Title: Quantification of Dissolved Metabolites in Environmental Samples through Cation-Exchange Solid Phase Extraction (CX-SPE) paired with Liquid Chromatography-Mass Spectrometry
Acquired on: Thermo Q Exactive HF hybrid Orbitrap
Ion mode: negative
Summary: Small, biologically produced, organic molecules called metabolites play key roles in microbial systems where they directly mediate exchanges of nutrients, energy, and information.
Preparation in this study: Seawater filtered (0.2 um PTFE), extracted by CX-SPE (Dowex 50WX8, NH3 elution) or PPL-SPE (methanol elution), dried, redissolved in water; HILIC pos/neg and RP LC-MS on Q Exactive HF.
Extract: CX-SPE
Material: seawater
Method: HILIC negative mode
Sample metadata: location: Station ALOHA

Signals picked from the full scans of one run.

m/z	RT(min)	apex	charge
199.062	10.08	1.5e5	-
193.073	10.08	1.5e5	-
215.094	10.08	1.4e5	-
229.084	10.08	1.4e5	-
230.105	10.08	1.4e5	-
96.969	10.08	1.4e5	-
95.060	10.08	1.4e5	-
154.062	10.08	1.4e5	-
182.047	10.08	1.4e5	-
227.105	10.08	1.4e5	-
240.089	10.08	1.4e5	-
163.098	10.08	1.4e5	-
205.073	10.08	1.4e5	-
127.050	10.08	1.3e5	-
179.093	10.08	1.3e5	-
176.057	10.08	1.3e5	-
223.074	10.08	1.3e5	-
117.020	10.08	1.3e5	-
104.024	10.08	1.3e5	-
204.089	10.08	1.3e5	-
140.046	10.08	1.3e5	-
218.068	10.08	1.2e5	-
152.082	10.08	1.2e5	-
94.029	10.08	1.2e5	-
226.074	10.08	1.2e5	-
99.055	10.08	1.2e5	-
89.013	10.08	1.2e5	-
219.089	10.08	1.2e5	-
67.029	10.08	1.1e5	-
94.004	10.08	1.1e5	-
123.019	10.08	1.1e5	-
168.030	10.08	1.1e5	-
192.089	10.08	1.1e5	-
241.085	10.08	1.1e5	-
108.032	10.08	1.1e5	-
381.204	10.08	1.1e5	-
251.106	10.08	1.1e5	-
138.030	10.08	1.1e5	-
172.051	10.08	1.0e5	-
141.066	10.08	1.0e5	-
170.046	10.08	1.0e5	-
218.105	10.08	1.0e5	-
177.041	10.08	1.0e5	-
231.088	10.08	1.0e5	-
100.003	10.08	1.0e5	-
226.109	10.08	1.0e5	-
229.073	10.08	1.0e5	-
232.084	10.08	9.9e4	-
207.089	10.08	9.8e4	-
190.062	10.08	9.7e4	-
126.904	10.08	9.6e4	-
222.063	10.08	9.5e4	-
195.067	10.08	9.5e4	-
139.062	10.08	9.5e4	-
98.035	10.08	9.4e4	-
126.030	10.08	9.3e4	-
100.960	10.08	9.3e4	-
203.057	10.08	9.0e4	-
348.870	10.08	8.9e4	-
137.046	10.08	8.9e4	-
267.101	10.08	8.9e4	-
136.991	10.08	8.8e4	-
150.030	10.08	8.7e4	-
197.083	10.08	8.6e4	-
115.029	10.08	8.6e4	-
176.046	10.08	8.4e4	-
109.051	10.08	8.4e4	-
80.916	10.08	8.3e4	-
117.045	10.08	8.3e4	-
227.138	10.08	8.2e4	-
168.077	10.08	8.2e4	-
152.035	10.08	8.1e4	-
231.100	10.08	8.1e4	-
220.084	10.08	7.9e4	-
184.007	10.08	7.6e4	-
155.046	10.08	7.6e4	-
153.066	10.08	7.6e4	-
119.035	10.08	7.6e4	-
142.040	10.08	7.6e4	-
244.084	10.08	7.5e4	-
112.014	10.08	7.5e4	-
123.067	10.08	7.3e4	-
176.094	10.08	7.1e4	-
187.073	10.08	7.1e4	-
222.078	10.08	7.1e4	-
184.109	10.08	7.1e4	-
252.101	10.08	7.0e4	-
112.051	10.08	6.8e4	-
112.998	10.08	6.7e4	-
149.035	10.08	6.6e4	-
254.105	10.08	6.6e4	-
215.069	10.08	6.0e4	-
93.972	10.08	5.9e4	-
118.941	10.08	5.4e4	-
93.045	10.08	5.3e4	-
244.120	10.08	5.3e4	-
208.043	10.08	5.3e4	-
393.010	10.08	5.2e4	-
141.030	10.08	4.9e4	-
253.086	10.08	4.9e4	-
99.019	10.10	2.0e5	-
88.987	10.10	1.5e5	-
111.019	10.10	1.3e5	-
61.027	10.10	7.0e4	-
184.991	10.10	6.7e4	-
115.050	10.10	5.2e4	-
61.017	10.13	1.2e5	-
251.995	10.13	7.3e4	-
118.050	10.15	2.3e5	-
177.495	10.15	7.4e4	-
96.056	10.16	1.4e5	-
167.053	10.16	1.1e5	-
61.115	10.18	1.4e5	-
122.024	10.18	4.5e4	-
166.014	10.21	2.6e5	-
207.030	10.21	1.8e5	-
163.040	10.21	8.4e4	-
196.064	10.21	8.0e4	-
147.044	10.23	1.1e5	-
125.899	10.23	7.5e4	-
153.981	10.23	6.0e4	-
61.115	10.24	1.4e5	-
191.035	10.24	1.2e5	-
205.997	10.24	4.8e4	-
114.935	10.28	1.5e5	-
127.025	10.28	5.8e4	-
61.997	10.29	2.8e5	-
179.997	10.29	1.4e5	-
213.010	10.29	5.9e4	-
339.121	10.31	6.3e4	-
201.015	10.31	4.6e4	-
286.913	10.34	2.4e5	-
212.016	10.34	5.9e4	-
97.971	10.35	1.2e5	-
130.027	10.35	7.9e4	-
269.942	10.35	5.7e4	-
116.071	10.35	4.5e4	-
307.065	10.37	7.1e4	-
180.953	10.37	4.4e4	-
65.997	10.39	1.6e5	-
202.499	10.40	6.3e4	-
202.002	10.40	5.3e4	-
61.115	10.43	1.2e5	-
98.966	10.43	4.6e4	-
101.023	10.45	1.1e5	-
61.027	10.45	7.3e4	-
221.024	10.47	1.4e5	-
214.081	10.48	2.0e5	-
128.034	10.48	5.8e4	-
142.040	10.50	4.8e4	-
195.030	10.51	1.0e5	-
212.019	10.51	6.3e4	-
61.115	10.55	1.4e5	-
211.074	10.55	5.3e4	-
176.082	10.55	5.1e4	-
76.003	10.55	4.9e4	-
114.935	10.56	1.4e5	-
227.137	10.56	6.4e4	-
84.990	10.56	5.9e4	-
139.975	10.56	5.5e4	-
223.003	10.58	1.3e5	-
268.902	10.58	5.2e4	-
165.040	10.59	1.1e5	-
212.132	10.59	6.7e4	-
193.073	10.59	6.5e4	-
76.987	10.59	4.5e4	-
94.997	10.61	5.0e4	-
94.962	10.64	4.9e4	-
227.134	10.66	5.1e4	-
312.012	10.67	1.4e5	-
155.009	10.67	4.4e4	-
235.954	10.69	1.3e5	-
196.064	10.69	6.8e4	-
339.905	10.69	6.3e4	-
226.109	10.69	4.3e4	-
78.973	10.72	4.4e4	-
66.009	10.73	2.4e5	-
104.024	10.73	6.7e4	-
76.987	10.73	6.5e4	-
178.062	10.73	5.7e4	-
92.032	10.73	5.4e4	-
117.045	10.73	4.8e4	-
94.040	10.73	4.5e4	-
137.046	10.73	4.5e4	-
155.059	10.75	1.0e5	-
377.984	10.75	8.0e4	-
135.044	10.75	7.9e4	-
225.999	10.77	1.4e5	-
61.017	10.77	7.4e4	-
61.027	10.77	6.3e4	-
159.030	10.77	5.4e4	-
230.105	10.77	4.8e4	-
176.082	10.77	4.7e4	-
211.074	10.77	4.5e4	-
148.062	10.77	4.4e4	-
65.997	10.78	1.7e5	-
114.935	10.78	1.1e5	-
227.134	10.78	5.4e4	-
84.027	10.78	4.9e4	-
117.091	10.80	6.6e4	-
212.016	10.80	5.7e4	-
183.004	10.80	4.5e4	-
215.010	10.80	4.3e4	-
174.962	10.81	9.1e4	-
179.034	10.81	7.8e4	-
76.003	10.81	5.5e4	-
136.936	10.81	5.3e4	-
61.996	10.83	3.3e5	-
116.024	10.83	1.0e5	-
89.013	10.83	8.9e4	-
119.060	10.83	8.0e4	-
237.090	10.83	4.4e4	-
131.045	10.86	1.4e5	-
144.975	10.86	1.3e5	-
61.036	10.86	5.7e4	-
198.954	10.86	4.8e4	-
71.013	10.88	3.3e5	-
214.081	10.88	2.0e5	1
138.019	10.88	1.9e5	-
88.039	10.88	1.9e5	-
212.018	10.88	7.0e4	-
94.962	10.88	4.4e4	-
143.034	10.91	1.6e5	-
99.044	10.91	6.7e4	-
216.922	10.91	5.1e4	-
80.011	10.93	2.8e5	-
90.009	10.93	2.3e5	-
142.040	10.93	5.4e4	-
115.029	10.93	4.9e4	-
61.996	10.94	2.7e5	-
145.061	10.94	1.1e5	-
167.053	10.97	6.2e4	-
124.001	10.99	4.4e4	-
127.039	11.01	4.5e4	-
194.906	11.02	1.7e5	-
199.007	11.02	1.2e5	-
214.081	11.04	1.9e5	-
193.014	11.04	4.8e4	-
229.018	11.06	3.3e5	1
190.991	11.06	2.5e5	2
313.932	11.06	6.5e4	-
287.912	11.06	4.3e4	-
114.004	11.07	2.9e5	-
200.986	11.07	2.0e5	-
207.992	11.07	2.0e5	-
184.991	11.07	9.0e4	-
125.899	11.07	8.4e4	-
61.027	11.07	7.4e4	-
184.020	11.09	1.2e5	-
114.506	11.09	4.8e4	-
96.984	11.12	2.4e5	-
167.053	11.12	7.0e4	-
268.925	11.12	4.4e4	-
191.989	11.12	4.2e4	-
156.944	11.14	1.5e5	-
94.029	11.14	1.3e5	-
203.489	11.14	7.0e4	-
94.997	11.14	4.6e4	-
114.935	11.15	1.3e5	-
229.084	11.15	4.6e4	-
122.975	11.20	8.0e4	-
140.071	11.20	6.4e4	-
155.946	11.22	2.2e5	-
114.935	11.22	1.2e5	-
183.008	11.22	1.0e5	-
61.027	11.22	6.7e4	-
61.004	11.22	5.1e4	-
310.903	11.25	1.3e5	-
133.040	11.25	1.1e5	-
200.094	11.25	7.3e4	-
61.036	11.25	5.7e4	-
224.094	11.25	4.5e4	-
292.892	11.27	1.1e5	-
125.899	11.27	7.1e4	-
61.997	11.28	2.8e5	-
114.935	11.28	1.1e5	-
234.922	11.28	9.8e4	-
195.008	11.28	8.9e4	-
167.053	11.28	4.8e4	-
211.007	11.30	4.5e4	-
180.030	11.31	4.9e4	-
233.924	11.33	1.4e5	-
91.021	11.35	1.5e5	-
145.986	11.35	5.6e4	-
373.023	11.36	1.3e5	-
196.002	11.36	8.0e4	-
128.002	11.36	6.9e4	-
350.045	11.36	5.8e4	-
168.996	11.36	4.7e4	-
329.125	11.36	4.4e4	-
257.013	11.38	1.1e5	-
61.027	11.38	5.6e4	-
162.078	11.39	5.8e4	-
395.005	11.46	4.5e4	-
61.997	11.51	2.9e5	-
267.073	11.51	7.0e4	-
146.072	11.54	1.4e5	-
146.035	11.54	9.6e4	-
119.061	11.54	7.9e4	-
93.045	11.54	4.5e4	-
216.089	11.56	9.7e4	-
135.056	11.56	9.5e4	-
228.089	11.56	8.5e4	-
158.072	11.56	7.8e4	-
196.063	11.56	6.7e4	-
158.046	11.56	6.5e4	-
142.040	11.56	5.9e4	-
151.051	11.56	5.6e4	-
230.105	11.56	5.3e4	-
146.054	11.56	5.3e4	-
237.090	11.56	5.1e4	-
148.062	11.56	5.0e4	-
188.094	11.56	4.6e4	-
115.029	11.56	4.4e4	-
139.031	11.57	5.1e4	-
94.963	11.57	4.3e4	-
113.060	11.57	4.3e4	-
133.051	11.59	3.3e5	-
66.009	11.59	3.3e5	-
111.055	11.59	2.1e5	-
108.019	11.59	2.0e5	-
65.997	11.59	2.0e5	-
172.062	11.59	1.5e5	-
134.071	11.59	1.0e5	-
69.008	11.59	9.5e4	-
94.004	11.59	8.8e4	-
138.030	11.59	8.6e4	-
191.094	11.59	8.5e4	-
164.046	11.59	7.9e4	-
200.094	11.59	7.1e4	-
155.036	11.59	6.2e4	-
160.062	11.59	6.1e4	-
98.035	11.59	6.1e4	-
137.046	11.59	6.1e4	-
151.062	11.59	5.4e4	-
178.062	11.59	5.3e4	-
348.870	11.59	5.2e4	-
255.100	11.59	4.9e4	-
243.100	11.59	4.8e4	-
132.019	11.59	4.3e4	-
161.083	11.61	7.9e4	-
76.003	11.61	7.7e4	-
90.009	11.62	2.4e5	-
339.200	11.64	5.3e4	-
61.017	11.65	1.2e5	-
61.998	11.65	7.0e4	-
139.006	11.67	1.7e5	-
125.899	11.72	8.3e4	-
148.952	11.74	1.2e5	-
114.935	11.74	9.6e4	-
212.132	11.74	7.3e4	-
227.137	11.74	5.8e4	-
94.997	11.74	5.2e4	-
218.068	11.74	4.4e4	-
61.036	11.75	6.3e4	-
417.976	11.75	4.8e4	-
193.073	11.75	4.4e4	-
161.045	11.77	2.1e5	-
202.073	11.77	1.1e5	-
162.078	11.77	5.6e4	-
122.035	11.79	2.7e5	-
135.067	11.79	8.7e4	-
174.067	11.79	8.3e4	-
161.083	11.79	7.3e4	-
78.958	11.79	5.0e4	-
241.085	11.79	4.4e4	-
229.084	11.79	4.3e4	-
230.105	11.79	4.2e4	-
255.100	11.79	4.2e4	-
128.034	11.80	1.3e5	-
210.079	11.80	1.0e5	-
89.013	11.80	8.2e4	-
322.887	11.80	7.5e4	-
115.029	11.80	5.4e4	-
61.005	11.80	4.9e4	-
122.071	11.80	4.6e4	-
176.082	11.80	4.6e4	-
114.935	11.82	1.1e5	-
107.037	11.82	6.2e4	-
196.063	11.82	5.9e4	-
152.035	11.82	4.4e4	-
74.024	11.83	1.8e5	-
102.055	11.83	1.2e5	-
94.962	11.83	4.9e4	-
168.027	11.85	5.5e4	-
124.001	11.85	5.2e4	-
152.997	11.85	4.3e4	-
195.030	11.87	8.6e4	-
76.003	11.88	5.2e4	-
76.987	11.88	5.1e4	-
66.009	11.90	2.0e5	-
108.056	11.90	1.1e5	-
137.046	11.90	5.0e4	-
164.035	11.90	4.3e4	-
92.032	11.90	4.3e4	-
267.073	11.93	4.2e4	-
110.984	11.95	4.3e4	-
61.996	11.96	2.9e5	-
61.027	11.96	6.6e4	-
406.869	11.96	4.3e4	-
